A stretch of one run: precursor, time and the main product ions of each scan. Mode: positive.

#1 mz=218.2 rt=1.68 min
top: 177.1
high: 115.1
mid: 56.0 / 97.1
low: 105.1 / 129.1 / 133.1 / 136.1 / 149.1 / 195.2

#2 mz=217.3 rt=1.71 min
top: 217.3
high: 115.1 / 177.1 / 195.2
mid: 56.0 / 111.2 / 155.2 / 173.3 / 173.5
low: 55.1 / 69.1 / 83.1 / 101.2 / 105.1 / 133.1 / 138.1 / 139.2 / 140.6

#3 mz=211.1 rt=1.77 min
top: 115.1 / 129.1
high: 147.1
mid: 56.0 / 126.1 / 138.1 / 147.2 / 173.5 / 206.1
low: 67.1 / 81.2 / 95.2 / 97.1 / 126.2 / 133.2 / 151.2 / 188.1 / 188.2

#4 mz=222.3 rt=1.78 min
top: 222.3
high: 58.1 / 112.1 / 119.2 / 130.1 / 135.2 / 158.1 / 178.3
mid: 91.1 / 118.2 / 140.1 / 163.2
low: 113.1 / 141.1 / 159.1 / 173.5 / 222.4 / 222.4

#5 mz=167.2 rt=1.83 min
top: 85.0
mid: 103.1 / 121.1
low: 57.0 / 57.1 / 126.1 / 144.1 / 149.2

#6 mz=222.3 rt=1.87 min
top: 112.1 / 222.3
high: 58.1 / 119.2 / 130.1 / 158.1 / 178.3
mid: 91.1 / 135.2 / 140.1 / 159.1 / 163.2 / 173.5
low: 55.0 / 71.0 / 118.2 / 222.4 / 222.4

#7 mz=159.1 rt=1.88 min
top: 56.0 / 115.1
mid: 73.0 / 91.0 / 108.1 / 118.1 / 136.1 / 154.1
low: 68.8 / 77.0 / 79.9 / 95.0 / 95.0 / 95.1 / 95.2 / 118.5 / 126.1 / 137.3

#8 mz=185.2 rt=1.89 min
top: 85.0
mid: 103.1 / 144.1
low: 57.0 / 118.1 / 121.1 / 126.1

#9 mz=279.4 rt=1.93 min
top: 279.4
high: 219.3
mid: 149.2 / 172.1 / 234.2
low: 173.5 / 201.2 / 216.1 / 216.2

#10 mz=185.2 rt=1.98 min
top: 85.0
mid: 103.1 / 121.1 / 144.1
low: 117.1 / 118.1 / 126.1 / 162.2

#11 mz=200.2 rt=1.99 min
top: 115.1
high: 56.0 / 136.1 / 159.1
mid: 91.0 / 97.1 / 154.1
low: 73.0 / 108.1 / 118.1 / 126.1 / 129.1 / 177.1 / 200.4

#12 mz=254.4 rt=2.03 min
top: 198.3
high: 254.4
mid: 85.0 / 87.1 / 128.1 / 144.1 / 173.5 / 191.2
low: 57.5 / 98.9 / 159.1 / 166.5 / 173.1 / 177.1 / 186.1 / 190.2 / 203.8 / 214.2

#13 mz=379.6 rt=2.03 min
top: 232.3 / 250.3
mid: 251.3
low: 71.2 / 105.1 / 173.5 / 173.5 / 233.3

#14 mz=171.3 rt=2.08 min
top: 72.1 / 171.3
high: 89.2 / 149.1
mid: 55.1 / 83.2 / 89.0 / 97.1 / 108.1
low: 57.1 / 72.0 / 115.1 / 126.1 / 130.1 / 131.1 / 148.2 / 148.2 / 171.3

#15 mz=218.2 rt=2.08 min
top: 177.1
high: 115.1
mid: 56.0 / 97.1
low: 105.1 / 133.1 / 136.1 / 151.2 / 195.2

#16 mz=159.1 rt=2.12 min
top: 56.0 / 115.1
high: 91.0
mid: 73.0 / 95.2 / 118.1 / 126.1 / 136.1 / 154.1
low: 72.0 / 86.4 / 90.0 / 108.1 / 109.1 / 114.1 / 131.2 / 132.1 / 137.5

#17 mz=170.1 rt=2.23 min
top: 115.1
high: 129.1
mid: 56.0 / 147.1 / 170.3
low: 55.1 / 97.1 / 111.2 / 138.1 / 147.1 / 170.2 / 170.3

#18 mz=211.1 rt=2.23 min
top: 115.1 / 129.1
high: 147.1
mid: 56.0 / 97.1 / 188.1
low: 81.2 / 95.2 / 107.2 / 109.2 / 126.1 / 126.2 / 147.2 / 151.2 / 173.5 / 211.3 / 211.3 / 211.4

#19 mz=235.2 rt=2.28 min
top: 212.2
high: 189.1 / 194.1
mid: 114.1 / 171.1
low: 173.5 / 173.5 / 235.2 / 235.4 / 235.4

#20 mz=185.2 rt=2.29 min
top: 85.0
mid: 103.1 / 121.1 / 144.1
low: 117.1 / 118.1 / 126.1 / 162.2

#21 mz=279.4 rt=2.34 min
top: 279.4
high: 219.3
mid: 149.2 / 234.2
low: 172.1 / 173.5 / 201.2 / 216.1 / 216.2

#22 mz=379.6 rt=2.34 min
top: 232.3 / 250.3
mid: 233.3 / 251.3
low: 71.2 / 105.1 / 173.5 / 204.3

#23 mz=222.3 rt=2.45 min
top: 222.3
high: 58.1 / 91.1 / 112.1 / 119.2 / 135.2 / 178.3
mid: 118.2 / 130.1 / 140.1 / 158.1 / 163.2 / 173.5
low: 59.1 / 71.0 / 113.1 / 140.1 / 159.1

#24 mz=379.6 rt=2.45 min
top: 232.3 / 250.3
mid: 233.3 / 251.3
low: 71.2 / 105.1 / 173.5

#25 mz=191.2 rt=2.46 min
top: 106.1
mid: 150.1 / 150.2 / 168.1 / 173.5
low: 128.4 / 149.2 / 150.1 / 168.1 / 191.3

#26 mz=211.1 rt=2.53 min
top: 115.1 / 129.1
high: 147.1
mid: 56.0 / 151.2 / 173.5 / 188.1 / 206.1
low: 81.2 / 95.1 / 95.2 / 107.2 / 119.2 / 138.1 / 147.2 / 151.3 / 173.5 / 211.3

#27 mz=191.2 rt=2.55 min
top: 106.1
mid: 150.1 / 150.2 / 168.1 / 173.5 / 191.3
low: 93.2 / 124.1 / 149.2 / 191.3 / 191.3 / 191.3

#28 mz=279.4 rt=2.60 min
top: 279.4
high: 219.3
mid: 149.2 / 234.2
low: 57.1 / 172.1 / 173.5 / 201.2 / 206.1 / 216.1 / 216.2

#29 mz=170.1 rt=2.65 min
top: 115.1
high: 56.0 / 129.1
mid: 147.1 / 170.3
low: 93.1 / 97.1 / 138.1 / 147.1 / 170.3 / 170.3

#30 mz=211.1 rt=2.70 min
top: 115.1 / 129.1
high: 147.1
mid: 56.0 / 81.2 / 138.1 / 151.2 / 151.3 / 188.1 / 206.1
low: 109.2 / 123.2 / 133.2 / 147.2 / 165.3 / 170.3 / 173.5 / 173.5

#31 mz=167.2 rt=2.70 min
top: 85.0
mid: 103.1 / 121.1
low: 57.0 / 107.2 / 144.1

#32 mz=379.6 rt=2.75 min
top: 232.3 / 250.3
mid: 173.5 / 233.3 / 251.3
low: 71.2

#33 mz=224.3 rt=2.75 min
top: 114.1 / 224.4
high: 93.2 / 132.1 / 142.1 / 160.1 / 165.2
mid: 58.1 / 73.0 / 79.1 / 121.2
low: 57.0 / 60.1 / 91.0 / 91.1 / 95.1 / 155.1 / 156.1

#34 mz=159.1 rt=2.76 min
top: 56.0
high: 115.1 / 136.1
mid: 73.0 / 91.0 / 97.1 / 108.1
low: 60.4 / 67.5 / 72.0 / 73.9 / 95.2 / 105.8 / 113.0 / 118.1 / 126.1 / 159.3 / 159.3

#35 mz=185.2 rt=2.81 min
top: 85.0
mid: 103.1 / 126.1 / 144.1
low: 117.1 / 121.1

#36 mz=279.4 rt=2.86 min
top: 279.4
high: 219.3
mid: 149.2 / 172.1 / 234.2
low: 173.5 / 173.5 / 206.1 / 216.1 / 216.2 / 220.3 / 257.2

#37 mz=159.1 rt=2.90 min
top: 56.0 / 115.1
mid: 73.0 / 91.0 / 95.2 / 126.1 / 136.1 / 154.1
low: 59.3 / 73.1 / 84.6 / 105.2 / 108.1 / 109.1 / 118.3 / 138.1 / 159.3 / 159.3

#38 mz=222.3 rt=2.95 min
top: 222.3
high: 58.1 / 91.1 / 112.1 / 119.2 / 135.2 / 178.3
mid: 118.2 / 130.1 / 140.1 / 158.1 / 163.2
low: 59.1 / 107.2 / 113.1 / 173.5 / 222.4 / 222.4

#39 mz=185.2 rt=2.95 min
top: 85.0
mid: 103.1 / 121.1 / 126.1 / 144.1
low: 118.1

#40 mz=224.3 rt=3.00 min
top: 114.1 / 224.4
high: 93.2 / 132.1 / 142.1 / 160.1 / 165.2
mid: 58.1 / 73.0 / 79.1 / 91.1 / 121.2
low: 57.0 / 60.1 / 95.1 / 119.2 / 155.1 / 156.1

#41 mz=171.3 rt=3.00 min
top: 72.1 / 171.3
high: 55.1 / 89.2
mid: 83.2 / 97.1 / 108.1 / 126.1 / 130.1 / 131.1 / 149.1
low: 60.2 / 72.0 / 89.0 / 130.1 / 146.8 / 171.2 / 171.3

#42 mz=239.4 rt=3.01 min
top: 89.1
high: 133.2
mid: 172.1 / 173.5
low: 79.1 / 81.2 / 93.2 / 95.2 / 123.2 / 130.1 / 158.1 / 176.2 / 179.3 / 221.3 / 221.4 / 239.4 / 239.4

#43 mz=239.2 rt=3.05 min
top: 89.1
high: 133.2
mid: 172.1
low: 56.0 / 95.2 / 109.2 / 173.5 / 177.3 / 188.1 / 216.1 / 221.3 / 239.4

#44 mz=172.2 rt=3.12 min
top: 149.1
high: 108.1 / 126.1 / 131.1
mid: 72.0 / 90.0
low: 67.1 / 73.0 / 93.1 / 172.2 / 172.3

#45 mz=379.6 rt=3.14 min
top: 232.3 / 250.3
mid: 233.3 / 251.3
low: 71.2 / 173.5

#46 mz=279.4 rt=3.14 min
top: 172.1 / 194.1 / 216.1
high: 216.2 / 217.2 / 219.3 / 220.3
mid: 85.0 / 149.2 / 154.1 / 171.1 / 173.5 / 188.1 / 189.1 / 202.2 / 212.2 / 234.2 / 235.2

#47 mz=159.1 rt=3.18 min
top: 56.0
high: 115.1
mid: 73.0 / 91.0 / 108.1 / 136.1
low: 73.2 / 77.0 / 77.2 / 95.0 / 95.2 / 112.6 / 115.4 / 120.6 / 126.1 / 132.3 / 154.1 / 159.2

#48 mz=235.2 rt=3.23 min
top: 212.2
high: 189.1 / 194.1
mid: 114.1 / 171.1 / 173.5 / 235.4
low: 57.3 / 58.2 / 58.5 / 61.9 / 62.0 / 76.0 / 83.3 / 91.1 / 198.9 / 215.7 / 235.4

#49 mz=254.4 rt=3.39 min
top: 198.3
high: 85.0 / 254.4
mid: 144.1 / 173.1 / 173.5
low: 66.3 / 86.5 / 95.7 / 96.9 / 103.1 / 118.8 / 123.1 / 126.1 / 128.1 / 177.3 / 214.1 / 214.2

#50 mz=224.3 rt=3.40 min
top: 114.1 / 224.4
high: 93.2 / 132.1 / 160.1 / 165.2
mid: 58.1 / 79.1 / 91.1 / 121.2 / 142.1
low: 57.0 / 60.1 / 73.0 / 95.1 / 119.2 / 155.1 / 156.1

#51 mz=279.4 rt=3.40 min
top: 279.4
high: 219.3
mid: 149.2 / 172.1 / 201.2 / 216.1
low: 57.1 / 154.1 / 173.5 / 188.1 / 216.2 / 234.2 / 239.2 / 279.5

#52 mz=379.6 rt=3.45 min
top: 232.3 / 250.3
mid: 173.5 / 233.3 / 251.3
low: 71.2 / 105.1

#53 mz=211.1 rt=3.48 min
top: 115.1 / 129.1
high: 147.1
mid: 56.0 / 138.1 / 170.1 / 173.5 / 206.1
low: 57.1 / 81.2 / 84.0 / 95.2 / 105.1 / 119.2 / 126.2 / 151.2 / 193.3 / 211.3

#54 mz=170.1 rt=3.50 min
top: 115.1
high: 56.0 / 97.1 / 129.1
mid: 147.1 / 170.3
low: 55.1 / 83.1 / 93.1 / 106.1 / 129.1 / 129.1 / 138.1 / 138.2 / 147.1 / 170.2 / 170.2 / 170.3

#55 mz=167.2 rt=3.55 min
top: 85.0
mid: 103.1 / 121.1
low: 57.0 / 126.1 / 144.1

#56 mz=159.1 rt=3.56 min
top: 56.0
high: 115.1
mid: 73.0 / 91.0 / 108.1 / 136.1 / 154.1
low: 67.1 / 71.4 / 72.0 / 72.1 / 73.8 / 95.2 / 97.2 / 109.1 / 126.1 / 131.2 / 147.1

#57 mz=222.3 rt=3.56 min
top: 222.3
high: 58.1 / 119.2 / 135.2 / 178.3
mid: 91.1 / 112.1 / 118.2 / 140.1 / 163.2
low: 61.5 / 107.2 / 140.1 / 141.1 / 158.1 / 173.5 / 222.4 / 222.4

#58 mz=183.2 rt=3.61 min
top: 114.1
high: 132.1
mid: 57.0 / 73.0 / 91.0 / 119.1 / 142.1 / 160.1
low: 60.0 / 81.2 / 95.2 / 123.2 / 142.1 / 155.1 / 165.3 / 183.3 / 183.4

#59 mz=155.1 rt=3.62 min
top: 73.0 / 114.1
high: 73.1 / 91.0 / 155.3
mid: 114.2 / 132.1
low: 55.1 / 67.1 / 81.2 / 83.2 / 109.1 / 109.2 / 127.2 / 155.2

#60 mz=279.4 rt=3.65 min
top: 172.1 / 212.2 / 220.3 / 234.2
high: 173.5 / 189.1 / 216.1 / 219.3 / 235.2
mid: 70.0 / 85.0 / 99.8 / 149.2 / 150.2 / 194.1 / 206.1 / 216.1 / 257.2

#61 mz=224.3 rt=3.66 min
top: 114.1 / 224.4
high: 93.2 / 132.1 / 142.1 / 160.1 / 165.2
mid: 58.1 / 79.1 / 91.1 / 121.2
low: 57.0 / 60.1 / 73.0 / 119.2 / 155.1 / 156.1 / 183.2

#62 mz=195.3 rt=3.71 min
top: 89.1 / 114.1 / 195.3
high: 73.0 / 110.1 / 132.1 / 138.2
mid: 91.0 / 113.1 / 133.2 / 136.2 / 195.3
low: 72.0 / 79.1 / 135.2 / 155.1 / 172.1 / 173.5

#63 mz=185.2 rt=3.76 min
top: 85.0
mid: 103.1 / 121.1 / 144.1
low: 126.1

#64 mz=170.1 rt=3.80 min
top: 115.1
high: 129.1
mid: 56.0 / 147.1 / 170.3
low: 97.1 / 138.1 / 147.1 / 170.1 / 170.3 / 170.3

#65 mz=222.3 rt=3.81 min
top: 222.3
high: 58.1 / 119.2 / 135.2 / 178.3
mid: 91.1 / 112.1 / 130.1 / 158.1 / 163.2 / 173.5
low: 59.1 / 107.2 / 118.2 / 140.1 / 159.1 / 222.4 / 222.4

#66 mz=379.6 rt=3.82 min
top: 232.3 / 250.3
mid: 233.3 / 251.3
low: 71.2 / 105.1 / 173.5 / 204.3

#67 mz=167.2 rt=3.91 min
top: 85.0
mid: 103.1 / 121.1
low: 57.0 / 107.2 / 126.1 / 144.1

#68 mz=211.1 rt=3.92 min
top: 115.1 / 129.1
high: 147.1
mid: 56.0 / 138.1 / 188.1
low: 95.2 / 123.2 / 133.2 / 147.2 / 151.2 / 151.3 / 170.1 / 173.5 / 173.5 / 193.3 / 206.1 / 211.3

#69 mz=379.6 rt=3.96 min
top: 232.3 / 250.3
mid: 173.5 / 233.3 / 251.3
low: 71.2 / 105.1 / 173.5 / 204.3

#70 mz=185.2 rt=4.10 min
top: 85.0
mid: 103.1 / 144.1
low: 57.0 / 117.1 / 121.1 / 126.1

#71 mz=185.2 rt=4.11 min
top: 85.0
mid: 103.1 / 121.1 / 144.1
low: 57.0 / 118.1 / 126.1 / 162.2 / 173.5

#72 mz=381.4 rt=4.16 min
top: 330.3
mid: 173.5 / 173.5 / 232.2 / 250.3 / 318.2 / 348.3 / 353.4 / 358.3 / 359.4
low: 109.3 / 127.2 / 140.0 / 163.3 / 210.0 / 252.3 / 312.3 / 331.3

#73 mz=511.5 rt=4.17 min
top: 256.3
high: 156.2
mid: 257.3
low: 108.2

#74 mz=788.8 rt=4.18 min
top: 173.5 / 278.3
mid: 230.3 / 245.1 / 270.4 / 755.4
low: 101.1 / 103.0 / 108.6 / 109.8 / 111.4 / 128.4 / 134.3 / 167.0 / 203.9 / 270.1 / 275.2 / 629.4

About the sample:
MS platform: Orbitrap ID-X
Run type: pooled QC
Method: Orbitrap ID-X, positive mode, MS2
Title: DOM Interlab-LCMS 2021 - lab13
Repository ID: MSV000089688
